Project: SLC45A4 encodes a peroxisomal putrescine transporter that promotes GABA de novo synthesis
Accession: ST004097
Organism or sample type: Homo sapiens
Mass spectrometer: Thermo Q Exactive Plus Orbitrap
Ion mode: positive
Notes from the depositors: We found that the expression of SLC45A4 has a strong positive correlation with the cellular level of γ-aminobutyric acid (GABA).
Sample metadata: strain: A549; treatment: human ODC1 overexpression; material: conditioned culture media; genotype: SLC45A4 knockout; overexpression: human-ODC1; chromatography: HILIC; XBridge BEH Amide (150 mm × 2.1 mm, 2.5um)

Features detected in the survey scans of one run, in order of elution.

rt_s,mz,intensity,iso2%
314,503.330,5.1e4,-
314,322.186,4.9e4,-
314,307.186,1.2e5,-
314,437.291,9.3e4,-
314,459.304,8.5e4,-
314,548.364,8.5e4,-
314,369.223,4.8e4,-
314,263.160,1.7e5,-
314,204.052,1.3e5,-
314,311.205,1.0e5,-
314,328.212,9.5e4,-
314,504.338,9.3e4,-
314,592.390,8.7e4,-
314,170.137,8.7e4,-
314,636.416,8.2e4,-
314,351.213,8.0e4,-
314,481.317,7.8e4,-
314,680.442,7.1e4,-
314,416.286,6.2e4,-
314,209.138,5.0e4,-
314,221.078,4.9e4,-
314,525.343,4.6e4,-
314,253.191,4.2e4,-
314,179.118,4.1e4,-
315,130.159,2.5e5,-
315,226.034,9.0e4,-
315,169.170,6.8e4,-
315,267.180,5.2e4,-
315,395.239,5.1e4,-
315,174.149,4.5e4,-
315,724.469,4.4e4,-
315,368.254,4.1e4,-
315,167.107,4.0e4,-
315,200.968,4.9e4,-
315,437.792,4.7e4,-
316,415.278,9.4e4,-
316,207.018,7.2e4,-
316,134.118,6.7e4,-
316,208.934,5.3e4,-
316,344.207,4.9e4,-
316,101.071,1.6e5,-
316,193.002,1.5e5,-
316,219.134,1.4e5,-
316,297.217,1.1e5,-
316,355.233,4.5e4,-
316,652.411,4.3e4,-
316,560.328,4.0e4,-
316,476.307,1.4e5,-
316,520.333,9.8e4,-
316,474.291,9.4e4,-
316,282.119,8.1e4,-
316,178.986,6.5e4,-
316,564.359,6.5e4,-
316,194.997,6.3e4,-
316,138.030,5.7e4,-
316,119.049,5.7e4,-
316,145.134,5.0e4,-
316,214.984,5.0e4,-
316,197.968,5.0e4,-
316,241.116,5.0e4,-
317,608.385,6.2e4,-
317,205.033,4.7e4,-
318,185.165,7.8e4,-
318,163.100,8.4e4,-
318,148.039,4.0e4,-
319,496.304,9.1e4,-
319,155.154,4.3e4,-
319,226.045,4.2e4,-
319,227.187,4.0e4,-
319,432.280,1.9e5,-
319,562.343,1.6e5,-
319,650.396,1.3e5,-
319,672.409,1.2e5,-
319,309.217,6.6e4,-
319,694.924,6.0e4,-
319,518.819,5.8e4,-
319,716.435,5.3e4,-
319,323.197,5.2e4,-
319,240.180,5.1e4,-
320,606.369,1.7e5,-
320,628.383,1.4e5,-
320,301.205,7.1e4,-
320,389.258,5.7e4,-
320,738.448,4.7e4,-
320,130.061,4.3e4,-
320,322.213,7.0e4,-
320,345.231,6.6e4,-
321,584.357,1.6e5,-
321,540.330,1.3e5,-
321,174.113,9.4e4,-
321,694.422,8.8e4,-
322,518.317,1.2e5,-
322,496.806,4.8e4,-
322,261.131,1.0e5,-
322,540.832,7.4e4,-
322,452.278,4.7e4,-
322,203.995,4.0e4,-
323,183.160,4.8e4,-
325,76.076,4.6e4,-
325,155.076,4.0e4,-
